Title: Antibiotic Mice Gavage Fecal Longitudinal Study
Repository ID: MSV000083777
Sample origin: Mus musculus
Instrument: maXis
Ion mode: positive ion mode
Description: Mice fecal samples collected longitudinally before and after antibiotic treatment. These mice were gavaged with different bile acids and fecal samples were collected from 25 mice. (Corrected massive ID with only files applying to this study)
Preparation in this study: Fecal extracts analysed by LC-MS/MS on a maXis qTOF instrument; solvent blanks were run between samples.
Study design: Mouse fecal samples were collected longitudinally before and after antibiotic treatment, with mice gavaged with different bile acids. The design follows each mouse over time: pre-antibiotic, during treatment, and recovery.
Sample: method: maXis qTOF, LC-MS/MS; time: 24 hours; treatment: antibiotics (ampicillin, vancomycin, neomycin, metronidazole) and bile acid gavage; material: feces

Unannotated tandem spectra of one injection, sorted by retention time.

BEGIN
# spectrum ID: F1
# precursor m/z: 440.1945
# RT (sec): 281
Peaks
Mz 145.0280 Int 2512
Mz 177.0543 Int 10000
Mz 178.0549 Int 908
Mz 265.1555 Int 1169
Mz 319.1932 Int 1320
Mz 323.0930 Int 1202
END

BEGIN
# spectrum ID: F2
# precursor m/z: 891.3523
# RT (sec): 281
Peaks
Mz 147.0436 Int 1179
Mz 167.0707 Int 807
Mz 177.0550 Int 10000
Mz 181.0495 Int 3015
Mz 207.0681 Int 878
Mz 221.0788 Int 1100
Mz 234.0715 Int 1036
Mz 235.0921 Int 1622
Mz 263.1430 Int 997
Mz 291.1028 Int 918
Mz 291.1353 Int 7261
Mz 292.1389 Int 1638
Mz 369.1304 Int 1021
Mz 403.1350 Int 823
Mz 413.1201 Int 1179
Mz 415.1358 Int 2152
Mz 426.1178 Int 823
Mz 433.1504 Int 1202
Mz 565.2041 Int 949
Mz 579.1774 Int 2255
Mz 580.1997 Int 862
Mz 661.2993 Int 926
END

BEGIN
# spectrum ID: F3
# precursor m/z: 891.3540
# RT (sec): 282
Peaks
Mz 167.0664 Int 751
Mz 177.0546 Int 10000
Mz 181.0497 Int 1759
Mz 207.0586 Int 978
Mz 213.1223 Int 649
Mz 263.1320 Int 742
Mz 291.1309 Int 4167
Mz 292.1339 Int 795
Mz 300.0860 Int 576
Mz 365.0639 Int 630
Mz 381.1383 Int 610
Mz 387.1384 Int 1371
Mz 388.1454 Int 707
Mz 403.1414 Int 892
Mz 413.1135 Int 712
Mz 415.1344 Int 877
Mz 439.1871 Int 1415
Mz 441.2100 Int 751
Mz 535.1924 Int 567
Mz 563.2003 Int 625
Mz 565.2029 Int 901
Mz 579.1912 Int 1686
END

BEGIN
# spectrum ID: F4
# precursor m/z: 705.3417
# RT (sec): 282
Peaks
Mz 126.0259 Int 858
Mz 162.0553 Int 2578
Mz 175.1549 Int 509
Mz 176.8820 Int 516
Mz 177.0538 Int 735
Mz 190.0251 Int 612
Mz 190.0501 Int 1818
Mz 197.0815 Int 2205
Mz 208.0585 Int 10000
Mz 209.0622 Int 1051
Mz 249.1543 Int 477
Mz 263.1356 Int 612
Mz 265.1611 Int 690
Mz 331.0822 Int 619
Mz 337.2423 Int 606
Mz 355.2176 Int 484
Mz 462.2672 Int 851
Mz 463.2727 Int 477
Mz 480.2685 Int 1174
Mz 481.2735 Int 909
Mz 523.1981 Int 490
Mz 577.2180 Int 612
END

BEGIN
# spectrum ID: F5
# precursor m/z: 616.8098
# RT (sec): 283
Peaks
Mz 147.0421 Int 1707
Mz 177.0518 Int 1057
Mz 201.0571 Int 831
Mz 204.1003 Int 1129
Mz 207.1095 Int 1129
Mz 223.1659 Int 551
Mz 235.1096 Int 1887
Mz 248.1145 Int 641
Mz 275.1762 Int 1805
Mz 276.1803 Int 776
Mz 305.0778 Int 763
Mz 334.1766 Int 1733
Mz 337.1045 Int 2036
Mz 355.1915 Int 646
Mz 438.2340 Int 1093
Mz 439.2435 Int 894
Mz 450.2375 Int 2615
Mz 451.2432 Int 880
Mz 468.2477 Int 10000
Mz 469.2499 Int 3308
Mz 470.2489 Int 555
Mz 614.2834 Int 2068
END

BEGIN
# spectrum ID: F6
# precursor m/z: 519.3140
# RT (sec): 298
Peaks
Mz 95.0821 Int 804
Mz 133.0995 Int 1025
Mz 145.0954 Int 665
Mz 147.0431 Int 624
Mz 147.1158 Int 582
Mz 148.0005 Int 1234
Mz 151.1091 Int 845
Mz 157.1027 Int 686
Mz 177.0535 Int 942
Mz 195.0907 Int 520
Mz 201.1249 Int 575
Mz 217.1266 Int 880
Mz 229.1629 Int 686
Mz 232.1332 Int 589
Mz 251.1656 Int 610
Mz 276.0785 Int 547
Mz 389.2545 Int 555
Mz 447.2909 Int 10000
Mz 448.2352 Int 596
Mz 448.2983 Int 1962
Mz 464.2826 Int 873
Mz 519.3158 Int 9219
END

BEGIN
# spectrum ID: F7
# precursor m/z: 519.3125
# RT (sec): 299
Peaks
Mz 88.0445 Int 672
Mz 109.0654 Int 911
Mz 123.1202 Int 760
Mz 128.0681 Int 725
Mz 148.0017 Int 769
Mz 151.1080 Int 734
Mz 177.0518 Int 1698
Mz 208.0721 Int 831
Mz 217.0833 Int 707
Mz 226.1624 Int 911
Mz 235.1493 Int 707
Mz 268.1655 Int 972
Mz 269.2239 Int 867
Mz 277.1670 Int 1300
Mz 310.1777 Int 804
Mz 315.1654 Int 911
Mz 322.1798 Int 804
Mz 365.1902 Int 743
Mz 383.2928 Int 1176
Mz 447.2955 Int 10000
Mz 448.2951 Int 1290
Mz 519.3141 Int 8496
END

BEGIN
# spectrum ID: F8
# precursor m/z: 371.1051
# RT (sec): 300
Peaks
Mz 142.0599 Int 585
Mz 146.0865 Int 418
Mz 151.0786 Int 474
Mz 166.0670 Int 641
Mz 182.0595 Int 1844
Mz 194.0616 Int 580
Mz 228.0473 Int 10000
Mz 229.0495 Int 1389
Mz 356.2792 Int 567
END

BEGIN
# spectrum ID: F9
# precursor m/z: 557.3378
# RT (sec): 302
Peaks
Mz 116.0706 Int 1243
Mz 120.0832 Int 837
Mz 145.0276 Int 2688
Mz 169.0486 Int 1465
Mz 177.0525 Int 10000
Mz 178.0649 Int 716
Mz 186.0894 Int 986
Mz 187.1455 Int 574
Mz 188.1064 Int 608
Mz 208.0709 Int 581
Mz 214.0890 Int 1667
Mz 215.1149 Int 743
Mz 215.1401 Int 1837
Mz 216.1054 Int 966
Mz 230.1633 Int 601
Mz 249.1480 Int 587
Mz 259.1711 Int 898
Mz 267.2045 Int 844
Mz 291.0811 Int 635
Mz 312.1939 Int 851
Mz 473.3091 Int 750
Mz 502.3052 Int 655
END

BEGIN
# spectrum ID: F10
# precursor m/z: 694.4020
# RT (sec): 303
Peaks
Mz 100.0904 Int 569
Mz 116.0695 Int 948
Mz 120.0898 Int 623
Mz 123.0772 Int 542
Mz 133.0921 Int 849
Mz 137.0909 Int 578
Mz 151.0428 Int 723
Mz 157.1017 Int 551
Mz 183.0641 Int 605
Mz 189.1263 Int 696
Mz 215.1384 Int 10000
Mz 264.1374 Int 578
Mz 288.0832 Int 551
Mz 302.1714 Int 2891
Mz 303.1332 Int 551
Mz 316.0955 Int 560
Mz 391.2274 Int 560
Mz 437.7210 Int 596
Mz 491.1944 Int 587
Mz 514.3073 Int 840
Mz 577.2606 Int 632
Mz 691.4015 Int 1003
END

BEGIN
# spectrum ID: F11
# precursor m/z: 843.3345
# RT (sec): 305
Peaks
Mz 117.0201 Int 487
Mz 177.0532 Int 10000
Mz 178.0582 Int 929
Mz 202.1296 Int 551
Mz 204.0664 Int 480
Mz 207.0660 Int 705
Mz 217.1187 Int 634
Mz 247.1151 Int 1454
Mz 263.1394 Int 647
Mz 264.1393 Int 576
Mz 266.1669 Int 487
Mz 293.2010 Int 641
Mz 335.0961 Int 1127
Mz 336.1015 Int 557
Mz 339.1048 Int 480
Mz 353.0620 Int 480
Mz 353.1018 Int 1204
Mz 367.1102 Int 2415
Mz 398.4854 Int 512
Mz 424.1744 Int 673
Mz 438.2168 Int 538
Mz 489.3383 Int 500
END

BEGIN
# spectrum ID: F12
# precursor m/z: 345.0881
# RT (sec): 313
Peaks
Mz 98.9777 Int 415
Mz 129.0731 Int 462
Mz 182.0575 Int 1887
Mz 194.0614 Int 561
Mz 228.0453 Int 10000
Mz 229.0504 Int 1614
END

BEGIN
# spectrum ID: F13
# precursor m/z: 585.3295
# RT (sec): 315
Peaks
Mz 86.0149 Int 613
Mz 116.0689 Int 754
Mz 120.0738 Int 684
Mz 124.0784 Int 613
Mz 148.1215 Int 692
Mz 168.0667 Int 1096
Mz 178.1183 Int 613
Mz 180.0321 Int 613
Mz 189.1501 Int 631
Mz 191.1090 Int 911
Mz 216.1006 Int 10000
Mz 217.1039 Int 2252
Mz 249.1421 Int 631
Mz 284.1637 Int 657
Mz 295.1960 Int 675
Mz 297.1391 Int 622
Mz 310.2679 Int 666
Mz 317.1217 Int 613
Mz 329.1834 Int 1858
Mz 330.1879 Int 1455
Mz 357.1751 Int 2068
Mz 533.3065 Int 701
END

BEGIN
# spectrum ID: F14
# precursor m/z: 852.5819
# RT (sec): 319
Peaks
Mz 229.1526 Int 534
Mz 246.1466 Int 577
Mz 361.2846 Int 3721
Mz 362.2902 Int 1169
Mz 365.3159 Int 753
Mz 379.2939 Int 10000
Mz 380.2961 Int 1729
END

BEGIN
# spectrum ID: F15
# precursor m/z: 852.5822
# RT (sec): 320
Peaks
Mz 229.1470 Int 988
Mz 246.1502 Int 403
Mz 359.2330 Int 979
Mz 361.2825 Int 4358
Mz 362.2907 Int 842
Mz 365.3149 Int 1104
Mz 379.2935 Int 10000
Mz 380.2982 Int 2021
Mz 496.2688 Int 564
END

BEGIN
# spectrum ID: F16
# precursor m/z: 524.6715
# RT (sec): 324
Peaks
Mz 106.0635 Int 2365
Mz 114.0373 Int 1498
Mz 116.0667 Int 671
Mz 122.0285 Int 815
Mz 160.0425 Int 10000
Mz 189.0690 Int 953
Mz 201.0602 Int 1108
Mz 208.1075 Int 1085
Mz 214.0693 Int 718
Mz 217.0667 Int 901
Mz 259.0755 Int 924
Mz 259.2095 Int 671
Mz 267.1479 Int 1050
Mz 333.0895 Int 3938
Mz 334.0951 Int 1682
Mz 335.0854 Int 769
Mz 345.2007 Int 884
Mz 346.2101 Int 838
Mz 349.2891 Int 1154
Mz 488.3189 Int 1114
Mz 506.3318 Int 1148
Mz 522.3380 Int 890
END

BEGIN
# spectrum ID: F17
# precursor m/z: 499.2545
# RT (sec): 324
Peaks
Mz 95.0786 Int 682
Mz 123.0422 Int 7988
Mz 137.0560 Int 682
Mz 145.0249 Int 833
Mz 145.1021 Int 1195
Mz 147.0454 Int 1886
Mz 151.0735 Int 859
Mz 163.0793 Int 1069
Mz 183.1128 Int 682
Mz 189.0580 Int 1002
Mz 268.2197 Int 732
Mz 277.2185 Int 3115
Mz 305.2110 Int 10000
Mz 306.1819 Int 1061
Mz 306.2152 Int 2206
Mz 313.2129 Int 800
Mz 323.2151 Int 1465
Mz 329.2044 Int 833
Mz 330.2019 Int 985
Mz 370.2060 Int 1431
Mz 371.2270 Int 842
Mz 381.2004 Int 1237
END

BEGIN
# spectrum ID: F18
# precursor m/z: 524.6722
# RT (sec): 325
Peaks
Mz 106.0651 Int 4062
Mz 114.0396 Int 1010
Mz 116.0673 Int 1157
Mz 160.0422 Int 10000
Mz 173.0721 Int 1471
Mz 181.1029 Int 893
Mz 187.1453 Int 1801
Mz 191.0768 Int 995
Mz 200.0415 Int 783
Mz 208.1056 Int 1647
Mz 241.0548 Int 959
Mz 248.0946 Int 1039
Mz 259.0748 Int 1903
Mz 293.1448 Int 805
Mz 333.0853 Int 4568
Mz 345.2032 Int 915
Mz 365.3195 Int 893
Mz 367.2943 Int 1478
Mz 381.1683 Int 1047
Mz 506.3401 Int 783
Mz 507.3490 Int 746
Mz 522.3352 Int 1654
END

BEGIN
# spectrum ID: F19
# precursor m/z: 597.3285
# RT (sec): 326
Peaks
Mz 165.0871 Int 522
Mz 177.0559 Int 717
Mz 210.0897 Int 4197
Mz 228.1053 Int 847
Mz 229.1131 Int 414
Mz 229.1557 Int 529
Mz 238.0851 Int 10000
Mz 239.0872 Int 1048
Mz 256.0954 Int 2378
Mz 299.1379 Int 447
Mz 323.1756 Int 3848
Mz 351.1677 Int 1218
Mz 369.1799 Int 598
Mz 515.3800 Int 421
END

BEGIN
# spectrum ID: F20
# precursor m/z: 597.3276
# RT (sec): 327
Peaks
Mz 86.0970 Int 673
Mz 116.0715 Int 1064
Mz 123.0827 Int 434
Mz 126.0249 Int 586
Mz 145.1014 Int 429
Mz 151.0780 Int 820
Mz 159.1160 Int 415
Mz 165.0931 Int 439
Mz 187.1492 Int 429
Mz 197.0786 Int 444
Mz 210.0539 Int 434
Mz 210.0901 Int 3796
Mz 232.1687 Int 795
Mz 238.0865 Int 10000
Mz 239.0846 Int 829
Mz 256.0933 Int 1708
Mz 295.1688 Int 464
Mz 323.1747 Int 2791
Mz 324.1244 Int 566
Mz 324.1802 Int 478
Mz 351.1743 Int 1874
END

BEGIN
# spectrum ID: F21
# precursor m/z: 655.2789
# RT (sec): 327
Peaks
Mz 94.0734 Int 413
Mz 95.0838 Int 540
Mz 130.0998 Int 333
Mz 136.0750 Int 352
Mz 137.0812 Int 333
Mz 147.1140 Int 615
Mz 165.0924 Int 1282
Mz 177.0868 Int 460
Mz 205.1598 Int 352
Mz 227.1776 Int 404
Mz 230.1074 Int 347
Mz 240.1190 Int 333
Mz 263.1265 Int 399
Mz 285.2021 Int 352
Mz 301.1451 Int 385
Mz 318.1759 Int 404
Mz 345.0857 Int 338
Mz 370.1244 Int 329
Mz 461.2651 Int 892
Mz 479.2745 Int 1240
Mz 653.3202 Int 366
Mz 655.2780 Int 10000
END

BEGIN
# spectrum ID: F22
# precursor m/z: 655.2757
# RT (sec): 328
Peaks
Mz 83.0350 Int 321
Mz 116.0722 Int 263
Mz 131.0856 Int 267
Mz 135.1169 Int 321
Mz 147.0810 Int 339
Mz 153.0168 Int 285
Mz 165.0907 Int 429
Mz 177.0481 Int 504
Mz 177.0923 Int 281
Mz 194.0440 Int 256
Mz 197.0812 Int 321
Mz 197.1352 Int 396
Mz 225.1704 Int 256
Mz 227.1292 Int 256
Mz 244.1477 Int 310
Mz 277.2139 Int 274
Mz 340.1672 Int 321
Mz 461.2637 Int 764
Mz 466.3127 Int 252
Mz 479.2808 Int 692
Mz 638.3217 Int 259
Mz 655.2826 Int 10000
END

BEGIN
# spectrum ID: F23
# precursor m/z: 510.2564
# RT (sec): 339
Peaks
Mz 138.0487 Int 1915
Mz 144.0955 Int 702
Mz 147.1185 Int 695
Mz 149.1329 Int 815
Mz 150.1369 Int 574
Mz 153.0875 Int 801
Mz 221.1590 Int 603
Mz 245.1216 Int 546
Mz 251.1368 Int 1170
Mz 254.1138 Int 1815
Mz 255.1168 Int 865
Mz 255.1548 Int 560
Mz 257.1661 Int 1107
Mz 281.1233 Int 617
Mz 282.1093 Int 964
Mz 300.1237 Int 1766
Mz 319.2228 Int 1241
Mz 366.2475 Int 553
Mz 413.2019 Int 5630
Mz 414.1700 Int 574
Mz 414.2119 Int 872
Mz 510.2505 Int 10000
END

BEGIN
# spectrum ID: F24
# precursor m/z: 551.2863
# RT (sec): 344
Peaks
Mz 109.0998 Int 401
Mz 135.1178 Int 404
Mz 141.0162 Int 508
Mz 151.0742 Int 10000
Mz 152.0804 Int 1310
Mz 165.0914 Int 593
Mz 175.0736 Int 4011
Mz 175.1462 Int 521
Mz 177.0927 Int 723
Mz 189.0885 Int 486
Mz 191.1056 Int 4441
Mz 193.1557 Int 696
Mz 205.1219 Int 1140
Mz 206.1260 Int 587
Mz 216.0781 Int 558
Mz 217.0855 Int 2891
Mz 247.0924 Int 1781
Mz 255.0971 Int 550
Mz 273.0753 Int 760
Mz 291.0853 Int 1138
Mz 292.0898 Int 505
Mz 309.0947 Int 401
END

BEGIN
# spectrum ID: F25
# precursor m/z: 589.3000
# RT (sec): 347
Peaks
Mz 120.0838 Int 747
Mz 159.1153 Int 914
Mz 173.1330 Int 1213
Mz 177.0546 Int 765
Mz 184.0792 Int 738
Mz 185.1174 Int 844
Mz 205.0378 Int 747
Mz 248.0702 Int 1230
Mz 266.0780 Int 782
Mz 333.1519 Int 1204
Mz 353.0919 Int 703
Mz 360.1666 Int 1415
Mz 379.1634 Int 2952
Mz 379.3283 Int 765
Mz 380.1647 Int 765
Mz 446.2363 Int 2864
Mz 447.2413 Int 3242
Mz 474.2405 Int 958
Mz 492.2446 Int 4878
Mz 493.2386 Int 975
Mz 561.3177 Int 809
Mz 589.3000 Int 10000
END

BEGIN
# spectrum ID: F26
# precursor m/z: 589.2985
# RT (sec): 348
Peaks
Mz 121.0673 Int 789
Mz 141.0109 Int 554
Mz 154.0847 Int 757
Mz 166.0982 Int 679
Mz 177.1267 Int 648
Mz 187.1468 Int 554
Mz 197.1299 Int 547
Mz 299.2224 Int 570
Mz 337.2433 Int 617
Mz 379.1582 Int 1968
Mz 381.3236 Int 906
Mz 397.3137 Int 710
Mz 416.3512 Int 593
Mz 417.3342 Int 1694
Mz 422.2088 Int 632
Mz 446.1825 Int 656
Mz 446.2404 Int 2256
Mz 447.2495 Int 1327
Mz 474.2397 Int 695
Mz 492.2461 Int 2795
Mz 573.3393 Int 648
Mz 589.3015 Int 10000
END

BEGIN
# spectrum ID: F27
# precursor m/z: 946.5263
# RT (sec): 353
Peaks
Mz 116.0692 Int 2050
Mz 229.1524 Int 5132
Mz 263.1375 Int 10000
Mz 287.1698 Int 2050
Mz 315.1699 Int 3994
Mz 412.2236 Int 2241
Mz 428.2463 Int 3020
Mz 456.2463 Int 2976
Mz 462.2405 Int 6709
Mz 463.2358 Int 3135
Mz 525.3038 Int 4790
Mz 541.3396 Int 3555
Mz 569.3307 Int 5918
Mz 570.3319 Int 2172
Mz 577.2960 Int 8198
Mz 578.2982 Int 4160
Mz 603.3095 Int 2661
Mz 684.3853 Int 2180
Mz 716.3948 Int 4072
Mz 717.3992 Int 2102
Mz 831.4674 Int 3379
Mz 832.4660 Int 2023
END

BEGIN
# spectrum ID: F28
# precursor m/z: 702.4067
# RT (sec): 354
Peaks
Mz 229.1562 Int 511
Mz 287.1726 Int 1174
Mz 315.1621 Int 478
Mz 333.1798 Int 10000
Mz 334.1852 Int 2091
Mz 361.1692 Int 466
Mz 446.2654 Int 826
Mz 474.2628 Int 1107
END

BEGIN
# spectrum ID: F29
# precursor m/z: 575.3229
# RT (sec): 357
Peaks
Mz 95.0850 Int 421
Mz 116.0715 Int 832
Mz 124.1123 Int 1290
Mz 141.0161 Int 438
Mz 158.0941 Int 1234
Mz 172.1127 Int 1714
Mz 206.1003 Int 977
Mz 207.1015 Int 497
Mz 229.1560 Int 983
Mz 271.1801 Int 10000
Mz 272.1814 Int 2328
Mz 299.1730 Int 3223
Mz 300.1788 Int 486
Mz 319.1832 Int 2505
Mz 320.1864 Int 807
Mz 347.1833 Int 642
Mz 399.2478 Int 2544
Mz 400.2527 Int 773
END

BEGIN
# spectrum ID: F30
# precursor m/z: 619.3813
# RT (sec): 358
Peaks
Mz 123.1173 Int 750
Mz 145.1031 Int 780
Mz 151.0748 Int 942
Mz 177.1278 Int 942
Mz 191.1069 Int 804
Mz 199.0215 Int 864
Mz 201.1610 Int 1038
Mz 269.9355 Int 792
Mz 351.9619 Int 919
Mz 353.9573 Int 858
Mz 393.9707 Int 2371
Mz 409.3046 Int 1560
Mz 413.9709 Int 1494
Mz 415.9724 Int 1387
Mz 427.3332 Int 966
Mz 445.3295 Int 1638
Mz 457.9871 Int 924
Mz 475.9933 Int 2455
Mz 477.9986 Int 3127
Mz 540.0039 Int 10000
Mz 541.0106 Int 1237
Mz 558.0178 Int 3835
END

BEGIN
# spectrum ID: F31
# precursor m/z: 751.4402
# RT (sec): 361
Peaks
Mz 119.0814 Int 523
Mz 125.0961 Int 1407
Mz 128.0196 Int 539
Mz 132.0868 Int 660
Mz 133.0878 Int 692
Mz 148.0054 Int 612
Mz 174.0517 Int 571
Mz 175.1597 Int 531
Mz 177.0532 Int 861
Mz 226.1249 Int 523
Mz 244.1327 Int 869
Mz 246.0549 Int 555
Mz 263.1522 Int 756
Mz 265.2395 Int 627
Mz 279.2307 Int 547
Mz 337.2321 Int 539
Mz 383.2465 Int 692
Mz 395.2928 Int 547
Mz 437.1927 Int 10000
Mz 438.1969 Int 4248
Mz 439.2035 Int 627
Mz 576.3374 Int 555
END

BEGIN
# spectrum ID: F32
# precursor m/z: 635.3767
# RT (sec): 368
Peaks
Mz 109.0998 Int 941
Mz 133.1027 Int 692
Mz 137.1332 Int 1268
Mz 141.0668 Int 692
Mz 153.1256 Int 1127
Mz 163.1456 Int 905
Mz 165.0901 Int 10000
Mz 167.0699 Int 4570
Mz 173.0540 Int 683
Mz 175.0759 Int 878
Mz 189.1537 Int 701
Mz 203.1798 Int 861
Mz 215.1752 Int 710
Mz 229.1199 Int 692
Mz 269.1844 Int 1083
Mz 341.1216 Int 1144
Mz 395.3271 Int 701
Mz 459.2638 Int 816
Mz 459.3322 Int 870
Mz 463.3206 Int 798
Mz 633.3608 Int 1305
Mz 635.3765 Int 772
END

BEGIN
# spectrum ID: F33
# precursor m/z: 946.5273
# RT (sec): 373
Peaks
Mz 116.0696 Int 2620
Mz 229.1533 Int 5454
Mz 263.1374 Int 9092
Mz 315.1697 Int 5342
Mz 412.2203 Int 5400
Mz 428.2509 Int 3059
Mz 456.2473 Int 2964
Mz 462.2384 Int 10000
Mz 463.2421 Int 2539
Mz 525.3051 Int 6128
Mz 541.3396 Int 3240
Mz 569.3336 Int 9404
Mz 570.3300 Int 2947
Mz 577.3040 Int 9424
Mz 578.2998 Int 3650
Mz 603.3141 Int 2549
Mz 684.3895 Int 2988
Mz 716.4012 Int 7700
Mz 717.4042 Int 2678
Mz 718.3840 Int 4124
Mz 831.4642 Int 7822
Mz 832.4692 Int 3386
END

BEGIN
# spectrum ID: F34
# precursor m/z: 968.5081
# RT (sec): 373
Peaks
Mz 133.0588 Int 602
Mz 164.0771 Int 417
Mz 263.1438 Int 333
Mz 264.2695 Int 306
Mz 268.0778 Int 402
Mz 313.2773 Int 439
Mz 356.2820 Int 322
Mz 388.1758 Int 317
Mz 477.3088 Int 301
Mz 505.2875 Int 396
Mz 549.2321 Int 317
Mz 549.2720 Int 338
Mz 583.2623 Int 343
Mz 872.4759 Int 396
Mz 925.4695 Int 465
Mz 926.4897 Int 565
Mz 968.5123 Int 10000
END

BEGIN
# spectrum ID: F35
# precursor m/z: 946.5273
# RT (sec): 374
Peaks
Mz 229.1535 Int 6104
Mz 263.1375 Int 10000
Mz 315.1665 Int 4897
Mz 384.2264 Int 2268
Mz 412.2245 Int 5645
Mz 413.2286 Int 1963
Mz 428.2548 Int 3672
Mz 456.2495 Int 2455
Mz 462.2368 Int 7964
Mz 463.2365 Int 1992
Mz 525.3041 Int 5615
Mz 541.3407 Int 3801
Mz 569.3320 Int 7480
Mz 577.3022 Int 8633
Mz 578.3043 Int 2751
Mz 603.3164 Int 3423
Mz 684.3987 Int 2426
Mz 716.3984 Int 6504
Mz 717.4059 Int 2742
Mz 718.3887 Int 2308
Mz 831.4618 Int 4531
Mz 832.4686 Int 2734
END

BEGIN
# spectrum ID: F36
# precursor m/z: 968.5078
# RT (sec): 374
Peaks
Mz 133.0546 Int 349
Mz 190.0505 Int 338
Mz 201.1538 Int 382
Mz 277.2191 Int 404
Mz 313.2735 Int 426
Mz 315.2672 Int 338
Mz 348.1672 Int 459
Mz 368.2822 Int 338
Mz 393.2509 Int 343
Mz 394.2122 Int 409
Mz 473.1734 Int 321
Mz 549.2697 Int 359
Mz 569.3639 Int 326
Mz 569.8140 Int 326
Mz 595.2535 Int 393
Mz 733.2586 Int 387
Mz 854.4271 Int 343
Mz 924.4901 Int 526
Mz 968.5115 Int 10000
END

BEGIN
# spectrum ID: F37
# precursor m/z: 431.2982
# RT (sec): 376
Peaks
Mz 95.0888 Int 552
Mz 109.1018 Int 1056
Mz 120.0798 Int 742
Mz 143.0840 Int 571
Mz 157.0995 Int 847
Mz 166.0991 Int 609
Mz 173.0880 Int 809
Mz 175.1458 Int 647
Mz 187.1529 Int 799
Mz 188.1527 Int 723
Mz 189.1251 Int 599
Mz 193.1582 Int 695
Mz 203.1493 Int 714
Mz 223.2033 Int 628
Mz 253.1948 Int 561
Mz 255.1739 Int 552
Mz 394.3381 Int 599
Mz 431.3001 Int 10000
END

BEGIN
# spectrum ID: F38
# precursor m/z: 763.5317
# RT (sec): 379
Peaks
Mz 391.2436 Int 1855
Mz 393.2592 Int 10000
Mz 394.2653 Int 2610
Mz 395.2661 Int 590
END

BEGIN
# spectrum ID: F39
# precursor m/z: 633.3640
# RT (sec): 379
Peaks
Mz 107.0813 Int 574
Mz 110.0744 Int 758
Mz 119.0897 Int 701
Mz 135.1175 Int 970
Mz 159.1201 Int 503
Mz 165.0916 Int 1898
Mz 167.0696 Int 588
Mz 199.0219 Int 1473
Mz 199.0781 Int 503
Mz 201.1290 Int 510
Mz 205.1575 Int 503
Mz 233.0733 Int 574
Mz 269.1986 Int 531
Mz 314.2766 Int 694
Mz 455.3167 Int 743
Mz 457.3288 Int 10000
Mz 458.2779 Int 545
Mz 458.3309 Int 2507
Mz 459.3426 Int 1324
Mz 460.3463 Int 552
Mz 615.3964 Int 588
Mz 633.3676 Int 1643
END

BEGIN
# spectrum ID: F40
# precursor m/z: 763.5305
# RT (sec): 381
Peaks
Mz 179.0511 Int 472
Mz 391.2454 Int 1833
Mz 392.2488 Int 454
Mz 393.2580 Int 10000
Mz 394.2607 Int 2549
END

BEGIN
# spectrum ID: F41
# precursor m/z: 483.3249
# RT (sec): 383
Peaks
Mz 104.1075 Int 2263
Mz 124.9988 Int 851
Mz 184.0724 Int 10000
Mz 185.0742 Int 950
Mz 299.2585 Int 454
Mz 308.2952 Int 2224
Mz 309.2952 Int 1580
END

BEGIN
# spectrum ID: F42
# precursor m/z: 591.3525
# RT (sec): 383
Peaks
Mz 116.0681 Int 1083
Mz 121.0981 Int 906
Mz 130.0664 Int 588
Mz 137.0674 Int 673
Mz 137.1319 Int 496
Mz 159.1120 Int 482
Mz 161.0610 Int 1820
Mz 171.1193 Int 482
Mz 177.0571 Int 652
Mz 184.0699 Int 538
Mz 188.1424 Int 4426
Mz 197.0785 Int 630
Mz 203.0670 Int 956
Mz 219.2141 Int 496
Mz 222.1268 Int 5708
Mz 223.1004 Int 729
Mz 237.1114 Int 517
Mz 257.1450 Int 489
Mz 335.1658 Int 581
Mz 335.2100 Int 10000
Mz 336.2078 Int 1671
Mz 363.2113 Int 1777
END

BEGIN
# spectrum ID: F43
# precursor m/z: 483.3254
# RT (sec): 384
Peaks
Mz 104.1071 Int 1516
Mz 105.0712 Int 546
Mz 124.9983 Int 1584
Mz 184.0711 Int 10000
Mz 185.0728 Int 891
Mz 189.1640 Int 630
Mz 308.2961 Int 3352
Mz 309.2611 Int 428
Mz 309.2958 Int 1378
Mz 310.3065 Int 408
END

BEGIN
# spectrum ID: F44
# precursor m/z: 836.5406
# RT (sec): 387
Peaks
Mz 104.1065 Int 2903
Mz 337.2715 Int 445
Mz 483.2475 Int 3337
Mz 484.2561 Int 986
Mz 542.3208 Int 10000
Mz 543.3259 Int 2219
Mz 544.3267 Int 411
END

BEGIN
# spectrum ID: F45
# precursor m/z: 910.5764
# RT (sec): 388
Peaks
Mz 104.1064 Int 2961
Mz 171.1016 Int 425
Mz 357.2047 Int 420
Mz 367.3398 Int 459
Mz 480.2677 Int 403
Mz 483.2465 Int 2261
Mz 484.2575 Int 789
Mz 502.3355 Int 565
Mz 542.3203 Int 10000
Mz 543.3296 Int 2949
Mz 665.0904 Int 403
Mz 787.4700 Int 470
END

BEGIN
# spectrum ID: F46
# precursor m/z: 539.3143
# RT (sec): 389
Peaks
Mz 104.0870 Int 416
Mz 104.1071 Int 6074
Mz 123.0449 Int 470
Mz 146.9816 Int 1068
Mz 347.2899 Int 717
Mz 365.2990 Int 513
Mz 483.2486 Int 10000
Mz 484.2503 Int 902
END

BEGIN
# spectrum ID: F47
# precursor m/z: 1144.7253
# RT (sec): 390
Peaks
Mz 104.1097 Int 953
Mz 184.0722 Int 616
Mz 520.3383 Int 10000
Mz 521.3448 Int 2627
Mz 522.3391 Int 737
Mz 542.3223 Int 1043
Mz 543.3245 Int 647
END

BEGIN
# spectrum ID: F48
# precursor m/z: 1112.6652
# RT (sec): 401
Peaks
Mz 184.0732 Int 569
Mz 496.3376 Int 10000
Mz 497.3450 Int 2615
Mz 498.3463 Int 636
Mz 518.3210 Int 1394
Mz 519.3212 Int 498
END

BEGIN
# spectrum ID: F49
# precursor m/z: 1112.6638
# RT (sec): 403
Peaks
Mz 104.1064 Int 1951
Mz 140.0721 Int 404
Mz 165.0862 Int 507
Mz 280.2328 Int 486
Mz 434.1584 Int 452
Mz 479.3572 Int 459
Mz 480.2931 Int 424
Mz 480.3203 Int 732
Mz 496.2432 Int 520
Mz 496.3357 Int 10000
Mz 497.3401 Int 2402
Mz 498.3574 Int 794
Mz 499.3297 Int 431
Mz 505.2620 Int 452
Mz 518.3201 Int 2903
Mz 519.3168 Int 520
Mz 521.3568 Int 746
Mz 1068.5366 Int 404
END

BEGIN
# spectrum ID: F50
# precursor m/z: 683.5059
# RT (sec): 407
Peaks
Mz 133.0900 Int 132
Mz 141.0904 Int 162
Mz 146.0587 Int 134
Mz 146.9794 Int 158
Mz 159.0986 Int 136
Mz 163.1463 Int 154
Mz 167.1151 Int 147
Mz 196.1346 Int 132
Mz 204.1488 Int 129
Mz 214.1437 Int 397
Mz 221.1416 Int 189
Mz 248.9855 Int 127
Mz 260.1460 Int 127
Mz 271.1710 Int 202
Mz 369.2569 Int 156
Mz 394.2676 Int 283
Mz 457.2654 Int 132
Mz 493.2232 Int 136
Mz 623.0267 Int 134
Mz 641.4254 Int 140
Mz 681.3812 Int 167
Mz 683.5071 Int 10000
END

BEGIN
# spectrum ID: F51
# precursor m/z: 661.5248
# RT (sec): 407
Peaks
Mz 95.0828 Int 512
Mz 123.1135 Int 469
Mz 135.1187 Int 556
Mz 137.1335 Int 1030
Mz 159.1166 Int 916
Mz 166.0815 Int 474
Mz 175.1507 Int 485
Mz 179.1400 Int 943
Mz 181.1173 Int 692
Mz 195.1387 Int 714
Mz 243.2092 Int 621
Mz 261.2217 Int 1853
Mz 279.2310 Int 10000
Mz 280.2334 Int 1749
Mz 297.2455 Int 3074
Mz 465.3474 Int 638
Mz 465.3802 Int 643
Mz 482.3666 Int 610
Mz 483.3317 Int 496
Mz 483.3924 Int 594
Mz 485.3655 Int 1646
Mz 486.3526 Int 594
END

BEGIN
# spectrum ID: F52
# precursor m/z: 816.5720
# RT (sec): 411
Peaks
Mz 104.1069 Int 4546
Mz 485.2246 Int 750
Mz 485.2679 Int 2649
Mz 486.2723 Int 1361
Mz 544.3383 Int 10000
Mz 545.3408 Int 2505
Mz 546.3510 Int 422
END

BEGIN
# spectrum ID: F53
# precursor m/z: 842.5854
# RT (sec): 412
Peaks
Mz 104.1078 Int 3604
Mz 105.1110 Int 412
Mz 485.2610 Int 2903
Mz 486.2704 Int 986
Mz 544.3387 Int 10000
Mz 545.3433 Int 3435
Mz 546.3482 Int 463
END

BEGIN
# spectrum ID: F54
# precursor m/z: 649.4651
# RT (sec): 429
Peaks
Mz 109.1018 Int 396
Mz 116.0487 Int 441
Mz 136.1140 Int 512
Mz 141.0921 Int 409
Mz 156.0645 Int 506
Mz 163.0355 Int 421
Mz 205.2031 Int 376
Mz 254.1451 Int 370
Mz 266.1300 Int 447
Mz 267.1010 Int 480
Mz 323.2099 Int 370
Mz 335.2184 Int 2056
Mz 337.2289 Int 746
Mz 361.3041 Int 415
Mz 411.3545 Int 409
Mz 419.3069 Int 389
Mz 455.2164 Int 396
Mz 459.3085 Int 370
Mz 471.3402 Int 642
Mz 647.4197 Int 428
Mz 649.4664 Int 10000
END

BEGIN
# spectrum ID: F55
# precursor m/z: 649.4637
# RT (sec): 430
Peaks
Mz 93.0718 Int 269
Mz 107.0892 Int 221
Mz 135.1137 Int 352
Mz 151.0707 Int 370
Mz 164.1119 Int 218
Mz 172.9779 Int 214
Mz 175.1428 Int 204
Mz 180.0764 Int 269
Mz 217.0812 Int 408
Mz 225.1243 Int 242
Mz 261.2239 Int 290
Mz 305.9907 Int 218
Mz 307.2007 Int 214
Mz 335.1703 Int 221
Mz 335.2185 Int 836
Mz 337.2333 Int 1105
Mz 353.2413 Int 280
Mz 471.3376 Int 411
Mz 512.4141 Int 245
Mz 647.4358 Int 269
Mz 647.4708 Int 345
Mz 649.4639 Int 10000
END

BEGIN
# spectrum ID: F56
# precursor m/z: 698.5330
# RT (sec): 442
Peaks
Mz 346.2710 Int 10000
Mz 347.2183 Int 619
Mz 347.2732 Int 1559
Mz 375.2497 Int 2676
Mz 376.2491 Int 477
END

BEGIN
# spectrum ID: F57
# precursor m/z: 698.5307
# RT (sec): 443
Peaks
Mz 346.2726 Int 10000
Mz 347.2195 Int 1265
Mz 347.2744 Int 1284
Mz 375.2537 Int 1996
Mz 376.2503 Int 755
END

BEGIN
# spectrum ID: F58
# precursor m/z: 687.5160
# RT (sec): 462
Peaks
Mz 113.0570 Int 579
Mz 115.0878 Int 613
Mz 136.1124 Int 544
Mz 277.2197 Int 518
Mz 310.1725 Int 1149
Mz 314.0872 Int 648
Mz 333.2394 Int 10000
Mz 334.2486 Int 984
Mz 335.2533 Int 847
Mz 377.2665 Int 7446
Mz 378.2681 Int 1157
Mz 393.1437 Int 527
Mz 622.3625 Int 544
Mz 652.1804 Int 613
END

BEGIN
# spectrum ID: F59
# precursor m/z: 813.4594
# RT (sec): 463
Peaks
Mz 111.0557 Int 490
Mz 113.0886 Int 482
Mz 155.1322 Int 475
Mz 163.1474 Int 490
Mz 165.1584 Int 475
Mz 245.2277 Int 482
Mz 263.2338 Int 1184
Mz 316.0882 Int 555
Mz 326.1866 Int 739
Mz 337.2710 Int 4138
Mz 375.2537 Int 651
Mz 377.2634 Int 10000
Mz 378.2672 Int 3772
Mz 387.1514 Int 680
Mz 388.1658 Int 658
Mz 413.1210 Int 592
Mz 413.1814 Int 1002
Mz 414.1810 Int 526
Mz 443.1792 Int 717
Mz 458.2703 Int 833
Mz 459.2830 Int 840
Mz 467.2818 Int 475
END

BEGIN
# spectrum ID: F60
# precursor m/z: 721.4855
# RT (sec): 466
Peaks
Mz 109.0972 Int 879
Mz 133.0887 Int 685
Mz 177.0547 Int 777
Mz 179.1016 Int 694
Mz 207.2156 Int 546
Mz 255.2038 Int 638
Mz 279.2125 Int 629
Mz 308.3016 Int 675
Mz 321.2395 Int 657
Mz 337.2287 Int 4070
Mz 367.2668 Int 703
Mz 368.2453 Int 555
Mz 407.2414 Int 4514
Mz 408.2425 Int 1721
Mz 409.2271 Int 750
Mz 422.2372 Int 611
Mz 477.3696 Int 611
Mz 721.4874 Int 10000
END

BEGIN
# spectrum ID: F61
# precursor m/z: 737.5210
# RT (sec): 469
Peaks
Mz 245.2224 Int 826
Mz 263.2333 Int 1940
Mz 337.2730 Int 538
Mz 338.2784 Int 497
Mz 355.2862 Int 427
Mz 377.2645 Int 7642
Mz 378.2688 Int 10000
Mz 379.1894 Int 1025
Mz 379.2713 Int 8540
Mz 380.2767 Int 2607
Mz 381.2816 Int 511
Mz 383.1984 Int 543
Mz 409.2068 Int 733
Mz 411.2030 Int 1137
Mz 413.2030 Int 663
Mz 457.3591 Int 599
END

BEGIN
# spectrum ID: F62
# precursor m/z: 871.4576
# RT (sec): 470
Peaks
Mz 162.9047 Int 1349
Mz 377.2634 Int 10000
Mz 378.2707 Int 1821
Mz 379.2828 Int 540
Mz 517.3000 Int 534
END

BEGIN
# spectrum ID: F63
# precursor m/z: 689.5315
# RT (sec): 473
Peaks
Mz 331.2226 Int 1171
Mz 332.2220 Int 853
Mz 335.2539 Int 2983
Mz 377.2648 Int 10000
Mz 378.2212 Int 430
Mz 378.2659 Int 2505
END
